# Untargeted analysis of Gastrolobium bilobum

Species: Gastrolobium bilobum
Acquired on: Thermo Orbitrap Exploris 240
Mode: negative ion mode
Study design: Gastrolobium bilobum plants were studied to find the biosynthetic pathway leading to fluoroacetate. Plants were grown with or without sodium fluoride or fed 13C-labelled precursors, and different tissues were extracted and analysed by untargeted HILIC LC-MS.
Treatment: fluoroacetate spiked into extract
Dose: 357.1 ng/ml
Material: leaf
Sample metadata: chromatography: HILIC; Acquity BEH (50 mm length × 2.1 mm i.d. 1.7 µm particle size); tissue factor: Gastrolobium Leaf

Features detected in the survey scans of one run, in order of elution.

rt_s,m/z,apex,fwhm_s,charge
42,513.0806,6.7e4,4,-
42,53.0120,1.5e5,2,-
43,545.0915,1.2e5,4,1
43,165.0226,8.2e4,22,-
43,314.0131,8.1e4,7,-
43,212.0048,8.9e4,5,-
43,249.9423,5.7e4,15,-
43,68.0016,1.1e5,2,-
43,385.1141,1.7e5,4,1
43,448.1099,1.4e5,3,1
43,297.1531,7.4e4,12,-
43,227.0543,6.1e4,2,-
43,184.9849,4.8e4,8,-
43,267.9529,4.4e4,10,-
44,418.0993,1.5e5,4,-
44,323.1349,1.5e5,4,-
44,340.1249,7.5e4,3,-
44,94.9949,4.5e4,6,-
44,355.1036,1.3e5,4,-
44,263.0020,1.0e5,5,-
44,209.0432,4.8e4,1,-
44,79.0176,4.7e4,5,-
44,389.1352,4.6e4,5,-
44,187.0612,3.2e5,2,-
44,423.1610,1.5e5,3,-
44,168.9894,6.4e4,16,-
44,464.1775,5.2e4,6,-
45,181.0718,7.9e4,3,-
45,244.0045,5.9e4,2,-
45,452.2142,5.1e4,3,-
45,118.9242,5.2e4,10,-
45,177.0227,5.2e4,3,-
45,162.0853,6.6e4,3,-
45,253.0316,6.4e4,1,-
45,236.9529,5.7e4,4,-
45,236.0412,5.5e4,2,-
45,134.0472,3.4e5,1,-
45,363.1048,1.3e5,3,-
45,170.8709,6.0e4,7,-
45,223.9086,4.6e4,15,-
45,304.0652,4.6e4,3,-
46,197.9632,1.5e5,20,-
46,301.1125,6.6e4,3,-
46,366.8570,4.5e4,1,-
46,173.0455,1.5e5,3,-
46,336.0857,1.0e5,3,-
46,253.0677,7.3e4,4,-
46,340.0887,4.6e4,7,-
46,346.1144,2.5e5,3,1
46,129.9758,1.5e5,27,-
46,300.1089,4.4e5,3,-
46,169.8340,8.2e4,7,-
46,327.0871,4.5e4,8,-
46,235.0208,6.7e4,10,-
47,119.9470,7.3e4,12,-
47,192.9287,8.7e4,25,-
47,189.9316,7.3e4,26,-
47,248.9603,5.3e4,5,-
47,316.7391,4.7e4,3,-
47,131.0350,2.5e5,3,-
47,132.8679,1.6e5,18,-
47,257.8192,9.2e4,7,-
47,180.9731,6.7e4,3,-
47,358.1007,1.3e5,4,-
47,213.8796,1.1e5,12,-
47,201.9062,4.7e4,4,-
48,363.1197,6.0e4,7,-
48,128.9596,1.8e5,28,-
48,357.0981,7.1e4,3,-
48,348.0717,4.6e4,2,-
48,255.8222,1.1e5,9,-
48,299.0405,5.8e4,7,-
48,387.1299,5.1e4,3,-
48,195.0510,8.6e4,3,-
48,426.1156,8.2e4,6,-
48,185.0222,1.8e5,3,-
48,262.9755,1.1e5,3,-
48,167.8367,7.5e4,7,-
48,187.0193,6.6e4,2,-
48,149.0455,2.1e5,3,-
48,263.0384,1.4e5,3,-
48,212.0411,1.3e5,3,-
48,313.0354,4.9e4,4,-
49,68.0016,1.2e5,1,-
49,182.8967,5.1e4,6,-
49,249.0369,4.7e4,7,-
49,101.0244,1.8e5,3,-
49,119.0350,7.3e4,3,-
49,194.9243,5.1e4,12,-
49,241.8990,8.6e4,14,-
49,512.2039,5.8e4,6,-
49,363.0808,4.8e4,3,-
49,171.8315,5.6e4,5,-
49,339.0667,5.3e4,3,-
49,136.8917,5.0e4,10,-
49,415.0859,7.1e4,3,-
50,365.0921,8.1e4,3,-
50,352.0886,4.5e4,6,-
50,243.8993,5.9e4,10,-
51,498.0244,8.8e4,7,-
51,68.9958,8.4e4,3,-
51,279.9779,4.6e4,7,-
51,135.0506,2.6e5,5,-
51,233.9432,1.4e5,8,-
51,198.0399,9.1e4,6,-
51,362.1093,4.9e4,6,-
51,117.0193,4.6e4,4,-
51,234.9728,5.7e4,2,-
52,170.0239,5.7e5,6,1
52,233.9724,4.9e5,6,-
52,260.0887,5.0e4,4,-
52,388.0887,4.4e4,6,-
52,129.0193,2.7e5,3,-
52,163.8974,5.3e4,4,-
52,135.0444,1.0e5,4,-
52,320.9809,5.6e4,3,-
52,231.9455,1.7e5,8,-
52,88.0040,7.3e4,10,-
52,146.0346,6.0e4,2,-
52,180.0527,1.4e5,7,-
52,187.0612,7.0e4,3,-
52,333.1194,4.9e4,5,-
53,172.0209,1.9e5,7,-
53,345.1191,1.1e5,3,-
53,348.0338,5.0e4,3,-
53,143.0350,4.7e4,2,-
53,318.9397,5.0e4,6,-
53,235.0584,1.0e5,3,-
53,197.8079,5.2e4,5,-
53,462.1618,6.9e4,3,-
54,100.0040,2.5e5,5,-
54,257.0281,1.3e5,2,-
54,356.9530,4.8e4,1,-
54,381.0676,2.7e5,2,1
54,274.0181,1.2e5,3,-
54,288.9656,1.3e5,3,-
54,72.9931,1.2e5,4,-
54,85.0295,7.2e4,4,-
54,115.0037,4.4e4,7,-
54,159.0299,4.9e4,3,-
54,131.0350,8.0e4,5,-
54,172.0252,6.9e4,6,-
54,286.0181,4.8e4,16,-
55,291.0335,1.8e5,3,-
55,203.0740,4.6e4,2,-
55,157.0506,1.2e5,5,-
55,177.0404,3.0e5,3,-
55,223.0460,1.9e5,3,-
55,149.0455,1.8e5,3,-
55,215.0143,1.0e5,3,-
55,68.9958,8.9e4,4,-
55,263.0393,7.9e4,4,-
55,240.0361,5.3e5,3,1
55,213.0171,2.7e5,3,-
55,195.0510,1.4e5,2,-
55,185.0222,1.4e5,2,-
55,212.0412,6.9e4,2,-
55,187.0193,5.2e4,2,-
56,89.0244,3.0e5,39,-
56,339.0668,6.2e4,3,-
56,194.0460,5.4e4,6,-
56,337.0687,1.5e5,3,-
56,349.0777,9.7e4,5,-
56,364.0887,5.8e5,3,1
56,99.0087,4.8e5,5,-
56,66.0098,1.0e5,1,-
56,150.0561,9.9e4,4,-
56,82.9719,4.6e4,10,-
56,451.2014,7.1e4,2,-
56,452.2144,1.2e5,3,1
56,415.0858,8.2e4,3,-
56,230.0129,7.6e4,3,-
57,129.0193,4.6e5,5,-
57,466.1932,6.1e4,4,-
57,423.1795,8.0e4,4,-
57,449.2029,6.0e4,4,-
57,434.2114,8.1e4,3,-
57,436.2270,6.4e4,3,-
57,450.1981,3.3e5,2,-
57,433.2080,3.1e5,4,-
58,134.8947,9.0e4,5,-
58,304.0287,5.1e4,3,-
58,345.9633,5.0e4,1,-
58,281.0992,9.5e4,4,-
58,91.0109,6.4e4,3,-
58,63.5040,4.5e4,2,-
58,253.0313,1.3e5,4,-
58,336.9991,9.0e4,6,-
58,227.0551,8.0e4,3,-
58,273.9423,7.3e4,2,-
58,173.0819,5.5e4,2,-
58,236.8304,5.0e4,6,-
58,191.0561,7.0e4,3,-
59,57.9757,5.4e4,1,-
59,353.1090,1.2e5,3,-
59,73.0294,8.4e4,1,-
59,286.0907,6.3e4,1,-
59,257.0228,5.5e4,2,-
59,292.0310,3.4e5,6,-
59,281.0513,1.3e5,3,-
